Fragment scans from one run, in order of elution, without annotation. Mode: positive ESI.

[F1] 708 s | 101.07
s over 50%: 101.071. m 15 to 50%: 83.050	89.003	84.081	90.001. w up to 15%: 84.069	98.008	86.085	76.933	78.075.

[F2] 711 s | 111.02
s over 50%: 88.005. m 15 to 50%: 97.010. w up to 15%: 78.999.

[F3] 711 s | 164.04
s over 50%: 113.964	135.970. m 15 to 50%: 147.092	164.043	119.975	118.967	123.092. w up to 15%: 122.071	123.066	116.952	117.960	134.962	140.991	123.056	150.912.

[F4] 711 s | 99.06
s over 50%: 88.005. m 15 to 50%: 97.010. w up to 15%: 87.005	79.000.

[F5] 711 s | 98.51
s over 50%: 87.005. m 15 to 50%: 77.999. w up to 15%: 96.010	90.948.

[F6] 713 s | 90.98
s over 50%: 88.005. m 15 to 50%: 89.003. w up to 15%: 84.946	86.942	79.000.

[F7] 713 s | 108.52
s over 50%: 86.007. m 15 to 50%: 77.002. w up to 15%: 88.005	85.007	97.010	95.012	81.034	88.953.

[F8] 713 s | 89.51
s over 50%: 87.005. m 15 to 50%: 77.999.

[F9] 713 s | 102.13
s over 50%: 102.128. w up to 15%: 79.019	91.001	100.006	88.024	77.941	90.001	99.007.

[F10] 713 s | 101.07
s over 50%: 101.071	89.003. m 15 to 50%: 98.008	90.001. w up to 15%: 99.007	79.997	83.050	79.096.

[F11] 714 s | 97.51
s over 50%: 86.007. m 15 to 50%: 77.002	90.948. w up to 15%: 95.012	88.953	88.005.

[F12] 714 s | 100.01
s over 50%: 88.005	89.003. m 15 to 50%: 97.010	98.008. w up to 15%: 83.086	79.000	84.946.

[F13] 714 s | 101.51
s over 50%: 90.001. m 15 to 50%: 99.007	79.018. w up to 15%: 84.962	78.931	89.003	80.996.

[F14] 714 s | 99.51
s over 50%: 88.005. m 15 to 50%: 97.010. w up to 15%: 79.000.

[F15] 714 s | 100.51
s over 50%: 89.003. m 15 to 50%: 98.008. w up to 15%: 79.997	83.086.

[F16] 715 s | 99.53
s over 50%: 88.005. m 15 to 50%: 97.010. w up to 15%: 78.999.

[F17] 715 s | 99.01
s over 50%: 87.005	88.005. m 15 to 50%: 97.010	77.999. w up to 15%: 90.948	96.010	79.000.

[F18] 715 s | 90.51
s over 50%: 88.005. w up to 15%: 84.946	78.999	87.005.

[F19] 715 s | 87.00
s over 50%: 85.007	77.999.

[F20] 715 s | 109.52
s over 50%: 87.005. m 15 to 50%: 77.999. w up to 15%: 96.010	86.007	85.007	90.948.

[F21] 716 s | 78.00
s over 50%: 75.497	77.999.

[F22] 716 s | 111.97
s over 50%: 89.003. m 15 to 50%: 98.008. w up to 15%: 88.005	88.953	111.969	79.997	97.010.

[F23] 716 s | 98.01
s over 50%: 87.005. w up to 15%: 90.948	77.999.

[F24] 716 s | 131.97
s over 50%: 90.904. w up to 15%: 113.964	88.005	108.914	121.967	122.020.

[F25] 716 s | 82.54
s over 50%: 80.035. m 15 to 50%: 77.999. w up to 15%: 77.030.

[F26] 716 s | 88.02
s over 50%: 86.007. m 15 to 50%: 77.002. w up to 15%: 85.007.

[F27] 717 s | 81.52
s over 50%: 79.019. w up to 15%: 79.055.

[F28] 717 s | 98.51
s over 50%: 87.005. m 15 to 50%: 77.999. w up to 15%: 96.010	90.948.

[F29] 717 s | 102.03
s over 50%: 79.019. m 15 to 50%: 88.024	90.001. w up to 15%: 91.001	99.007	100.006.

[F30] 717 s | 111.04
s over 50%: 88.005. m 15 to 50%: 97.010. w up to 15%: 87.005	79.000.

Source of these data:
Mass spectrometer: Q Exactive
Sample: dose: 10 nM; material: mixture of 137 standard compounds; method: Q Exactive; run type: standard
Data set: 137 Standarts QE No Background
Keywords: Calibration Curve, 137 Standards
Accession: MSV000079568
